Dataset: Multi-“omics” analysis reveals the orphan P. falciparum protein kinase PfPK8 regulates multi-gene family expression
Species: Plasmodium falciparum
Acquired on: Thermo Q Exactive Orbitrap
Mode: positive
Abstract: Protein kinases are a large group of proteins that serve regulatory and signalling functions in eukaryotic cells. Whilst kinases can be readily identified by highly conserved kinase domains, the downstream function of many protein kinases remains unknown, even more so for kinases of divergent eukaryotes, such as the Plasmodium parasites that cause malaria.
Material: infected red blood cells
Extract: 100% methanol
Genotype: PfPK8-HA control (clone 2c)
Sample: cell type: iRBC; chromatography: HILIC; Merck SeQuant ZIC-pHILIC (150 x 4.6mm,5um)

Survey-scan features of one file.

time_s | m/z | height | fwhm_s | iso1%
817 | 386.026 | 3.6e5 | 20 | -
817 | 134.027 | 2.8e5 | 14 | -
817 | 413.177 | 1.9e5 | 12 | -
818 | 299.711 | 3.1e5 | 25 | -
818 | 100.112 | 2.2e5 | 9 | -
818 | 259.093 | 2.0e5 | 11 | -
818 | 362.076 | 1.9e5 | 10 | -
818 | 380.167 | 1.8e5 | 7 | -
818 | 624.164 | 1.7e5 | 6 | -
818 | 212.069 | 1.6e5 | 11 | -
818 | 211.144 | 1.2e5 | 13 | -
819 | 348.024 | 1.0e6 | 14 | -
819 | 385.075 | 3.0e5 | 16 | -
820 | 424.156 | 1.6e5 | 13 | -
820 | 239.128 | 1.2e5 | 16 | -
821 | 299.085 | 4.9e5 | 11 | -
821 | 303.166 | 4.5e5 | 13 | -
821 | 315.059 | 3.5e5 | 9 | -
821 | 247.104 | 1.8e5 | 20 | -
821 | 422.106 | 1.8e5 | 8 | -
821 | 531.135 | 1.2e5 | 12 | -
822 | 384.150 | 8.1e5 | 16 | -
822 | 406.131 | 3.5e5 | 14 | 24
822 | 593.244 | 2.8e5 | 10 | 30
822 | 522.278 | 2.2e5 | 8 | -
822 | 407.110 | 2.1e5 | 12 | -
822 | 453.276 | 1.7e5 | 19 | -
822 | 401.176 | 1.6e5 | 12 | -
822 | 534.201 | 1.6e5 | 4 | -
822 | 215.094 | 1.3e5 | 13 | -
823 | 219.047 | 6.2e5 | 12 | -
823 | 204.087 | 1.4e5 | 4 | -
824 | 479.199 | 2.0e5 | 11 | -
824 | 197.066 | 1.6e5 | 11 | -
825 | 179.055 | 4.7e5 | 11 | -
826 | 268.163 | 1.9e5 | 11 | -
826 | 235.021 | 1.7e5 | 10 | -
826 | 155.043 | 1.6e5 | 9 | -
826 | 133.050 | 1.5e5 | 10 | -
827 | 214.091 | 1.3e6 | 21 | -
